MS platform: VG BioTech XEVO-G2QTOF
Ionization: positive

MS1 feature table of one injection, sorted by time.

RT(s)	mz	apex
566	174.956	1.2e2
567	297.242	1.2e2
567	112.516	3.0e2
567	140.996	2.6e2
567	110.020	2.4e2
568	101.069	1.2e2
568	151.034	1.8e2
568	121.064	1.4e2
568	279.233	3.0e2
568	223.991	2.8e2
568	132.531	1.7e2
569	156.993	1.8e2
569	101.072	1.4e2
569	190.955	1.9e2
569	195.991	1.8e2
570	158.963	1.4e2
570	142.990	1.9e2
570	182.959	1.6e2
570	185.988	1.4e2
570	109.522	1.4e2
570	239.204	1.3e2
570	284.914	1.9e2
570	110.018	1.8e2
570	153.959	1.4e2
570	132.529	1.3e2
570	158.989	1.3e2
570	126.972	1.2e2
570	335.198	1.2e2
571	113.015	3.5e2
571	91.504	3.3e2
571	311.259	1.7e2
571	91.502	2.7e2
571	102.126	1.4e2
571	281.251	2.3e2
571	110.021	1.9e2
571	143.958	1.7e2
572	113.018	3.7e2
572	279.237	1.9e2
572	255.233	1.5e2
572	186.988	1.4e2
572	188.957	2.3e2
572	114.016	1.2e2
574	101.069	1.8e2
574	284.908	1.6e2
574	148.062	1.5e2
574	297.241	1.2e2
574	279.221	1.2e2
574	251.138	2.1e2
574	109.522	1.2e2
574	130.047	1.4e2
575	223.986	2.4e2
575	153.123	1.4e2
575	163.039	2.8e2
575	91.506	2.2e2
575	255.231	3.5e2
575	94.044	2.0e2
575	195.992	1.7e2
576	131.533	2.8e2
576	355.100	2.7e2
576	140.998	2.3e2
576	190.960	2.1e2
576	130.049	2.1e2
576	283.265	1.2e2
576	279.232	3.4e2
576	281.245	2.2e2
576	140.991	1.7e2
576	355.412	2.3e2
576	129.514	1.6e2
576	449.110	1.5e2
577	297.244	1.9e2
577	221.973	2.3e2
577	147.931	2.1e2
577	143.961	1.3e2
577	110.019	2.7e2
577	132.532	1.4e2
577	223.990	2.2e2
577	178.991	1.4e2
578	113.018	4.3e2
578	106.087	2.0e2
578	284.917	1.8e2
578	158.959	1.8e2
578	149.930	1.9e2
578	190.955	1.8e2
578	227.202	1.3e2
578	256.917	1.8e2
578	94.045	1.3e2
579	91.503	3.3e2
579	355.412	1.8e2
579	449.103	1.5e2
580	147.934	1.6e2
580	109.522	1.8e2
580	100.014	1.5e2
580	171.149	1.4e2
580	251.140	1.8e2
580	143.956	1.7e2
580	188.955	1.7e2
580	255.232	3.0e2
580	140.995	2.8e2
580	110.021	1.9e2
580	130.052	1.5e2
581	182.960	2.3e2
581	186.989	1.4e2
582	255.237	2.1e2
582	281.246	1.8e2
582	156.995	1.5e2
582	142.986	1.2e2
582	165.981	1.4e2
582	223.985	2.3e2
582	148.063	1.4e2
583	160.983	1.6e2
583	195.991	1.4e2
584	112.519	4.2e2
584	188.958	2.5e2
584	223.982	2.4e2
584	132.530	1.5e2
584	185.984	1.3e2
584	163.039	2.9e2
584	91.504	2.8e2
584	279.224	1.6e2
584	156.989	1.4e2
585	354.406	3.7e2
585	158.961	2.0e2
585	223.991	1.9e2
585	449.107	1.2e2
586	279.235	1.9e2
586	110.020	1.8e2
586	99.512	2.2e2
586	106.089	1.7e2
586	130.049	1.9e2
587	190.956	2.7e2
587	279.232	2.5e2
587	153.126	1.5e2
587	94.044	1.5e2
587	283.257	1.4e2
587	281.250	1.9e2
587	102.128	1.2e2
587	251.142	2.3e2
587	227.201	1.2e2
588	171.147	1.8e2
588	221.971	1.7e2
588	178.989	1.5e2
588	160.983	1.4e2
588	354.413	1.5e2
588	110.016	1.2e2
588	186.985	3.8e2
588	110.019	1.7e2
588	254.155	1.3e2
588	151.032	1.2e2
589	163.038	3.1e2
589	130.052	2.5e2
589	277.182	2.3e2
589	143.956	1.4e2
589	454.298	1.3e2
589	113.014	2.8e2
589	147.930	2.2e2
589	281.243	2.3e2
590	101.071	1.9e2
590	91.501	2.4e2
590	297.241	1.6e2
590	255.233	4.4e2
590	284.912	2.5e2
590	106.085	1.6e2
590	277.175	1.3e2
591	131.533	2.7e2
591	142.987	1.4e2
591	223.988	2.7e2
591	295.229	1.6e2
591	171.148	1.5e2
591	279.234	2.7e2
591	182.964	1.9e2
592	188.961	1.7e2
592	496.335	3.9e2
592	140.995	3.7e2
592	147.934	1.7e2
593	148.059	1.8e2
593	153.126	1.2e2
593	158.962	2.0e2
593	354.408	1.9e2
595	165.983	1.7e2
595	149.927	1.5e2
595	284.917	1.5e2
595	160.983	1.5e2
595	99.513	1.4e2
595	182.959	2.1e2
595	143.955	1.4e2
595	109.522	1.7e2
596	496.346	1.7e2
596	221.970	1.5e2
596	256.914	1.4e2
596	186.984	3.8e2
596	354.408	1.5e2
596	132.531	1.5e2
596	91.503	3.3e2
597	279.231	2.2e2
597	110.017	1.5e2
597	106.085	1.9e2
597	188.958	1.7e2
597	101.069	1.5e2
597	156.993	1.6e2
597	286.911	1.3e2
597	113.016	3.4e2
597	251.147	1.2e2
598	281.243	1.3e2
598	140.992	2.3e2
598	254.153	1.3e2
598	121.065	1.3e2
598	190.953	1.3e2
599	110.021	1.7e2
599	354.410	1.3e2
599	178.991	1.2e2
599	297.244	1.2e2
599	160.097	1.3e2
599	154.967	1.2e2
599	91.504	3.2e2
599	147.932	1.4e2
599	223.990	3.3e2
600	255.233	3.2e2
600	131.534	2.6e2
600	153.139	1.5e2
600	147.929	1.8e2
600	158.986	1.5e2
600	255.223	1.9e2
600	91.007	1.4e2
600	142.990	1.4e2
600	224.990	1.3e2
601	140.995	3.2e2
601	153.128	1.5e2
602	281.249	2.4e2
602	279.094	1.3e2
602	195.995	2.8e2
602	85.076	2.2e2
602	112.523	2.0e2
602	160.983	1.9e2
602	151.034	1.9e2
602	256.913	1.5e2
602	221.979	1.2e2
603	114.019	1.8e2
603	281.242	1.5e2
603	143.959	1.4e2
603	131.534	3.2e2
603	115.963	1.6e2
603	158.961	2.3e2
603	91.504	4.0e2
605	106.086	1.8e2
605	221.971	1.9e2
605	109.520	1.7e2
605	110.019	1.7e2
605	190.958	1.9e2
606	354.407	1.6e2
606	112.537	1.2e2
606	223.989	3.1e2
606	163.041	2.3e2
606	140.991	1.8e2
606	286.903	1.6e2
606	182.960	2.4e2
607	279.234	1.8e2
607	142.996	1.7e2
607	102.127	1.4e2
607	160.983	2.0e2
607	156.988	1.9e2
607	101.072	2.2e2
607	153.130	1.3e2
607	129.511	1.2e2
608	449.106	1.6e2
608	251.141	1.9e2
608	143.956	1.3e2
608	91.006	1.2e2
608	132.531	1.7e2
608	281.249	1.5e2
608	110.024	1.8e2
609	147.928	2.2e2
609	121.066	1.4e2
609	112.522	3.4e2
609	279.157	1.6e2
609	129.514	1.6e2
609	317.122	1.3e2
610	256.910	1.4e2
610	158.963	1.8e2
610	182.961	2.5e2
610	110.019	2.0e2
610	284.264	2.0e2
610	109.521	1.2e2
611	190.961	1.6e2
611	283.259	3.9e2
611	140.992	2.5e2
612	251.192	1.4e2
612	297.243	1.3e2
612	149.930	2.0e2
612	153.126	1.2e2
613	140.995	3.5e2
613	148.061	1.4e2
613	99.510	1.4e2
613	221.975	1.4e2
613	178.989	1.3e2
613	188.958	3.0e2
613	171.148	1.6e2
614	91.503	4.3e2
614	156.991	3.0e2
614	281.248	2.1e2
614	142.988	1.6e2
615	354.407	2.1e2
615	219.208	1.2e2
615	241.216	1.2e2
615	106.085	1.6e2
615	94.046	1.6e2
615	148.057	1.2e2
616	171.152	1.8e2
616	156.994	1.8e2
616	256.917	1.7e2
616	112.518	4.1e2
616	190.960	1.9e2
616	195.994	1.6e2
616	130.049	1.9e2
616	149.932	1.3e2
616	284.271	1.3e2
617	182.962	3.1e2
617	171.142	1.2e2
617	284.910	3.0e2
617	91.504	2.4e2
617	110.018	1.9e2
617	102.127	1.5e2
618	171.149	2.0e2
618	449.106	1.5e2
618	160.095	1.3e2
618	113.014	2.9e2
618	112.522	2.1e2
618	148.061	1.6e2
618	163.039	3.0e2
618	129.515	1.2e2
619	121.064	2.0e2
619	178.993	1.3e2
619	251.141	1.6e2
620	160.987	1.6e2
620	121.067	1.6e2
620	147.933	1.5e2
620	284.909	3.9e2
620	112.518	3.2e2
620	101.070	2.7e2
620	188.955	2.0e2
620	143.961	1.6e2
620	106.086	1.3e2
620	165.981	1.3e2
620	281.243	1.7e2
620	286.911	1.4e2
621	158.962	1.8e2
621	267.269	1.8e2
621	147.928	1.5e2
621	153.958	1.2e2
621	156.988	2.7e2
621	171.144	1.7e2
621	163.039	3.0e2
621	85.075	2.0e2
621	255.237	1.9e2
621	223.980	1.2e2
622	268.083	2.2e2
622	94.045	1.6e2
622	449.110	1.6e2
622	256.915	1.2e2
622	221.973	1.6e2
622	158.962	1.5e2
622	110.020	1.7e2
622	149.931	2.2e2
622	149.025	1.3e2
623	147.932	1.9e2
623	137.964	1.2e2
623	182.960	3.6e2
623	109.521	1.2e2
623	188.959	2.8e2
623	156.993	2.5e2
623	255.229	2.0e2
623	131.529	1.4e2
623	284.265	2.9e2
623	267.270	2.0e2
623	178.991	1.8e2
623	143.957	1.7e2
624	132.533	1.5e2
624	195.992	2.1e2
624	148.057	1.8e2
624	144.985	1.4e2
624	190.952	1.3e2
624	165.980	1.2e2
624	106.082	1.2e2
624	185.985	1.4e2
626	286.906	1.5e2
626	130.045	1.2e2
626	297.242	1.2e2
626	91.505	3.0e2
627	281.245	1.9e2
627	112.521	2.4e2
627	130.049	2.1e2
627	106.087	1.7e2
627	267.264	1.6e2
628	190.957	2.4e2
628	91.505	2.3e2
628	224.990	1.6e2
628	301.216	3.5e2
629	439.187	1.5e2
629	256.914	1.3e2
629	188.960	2.5e2
629	302.218	1.3e2
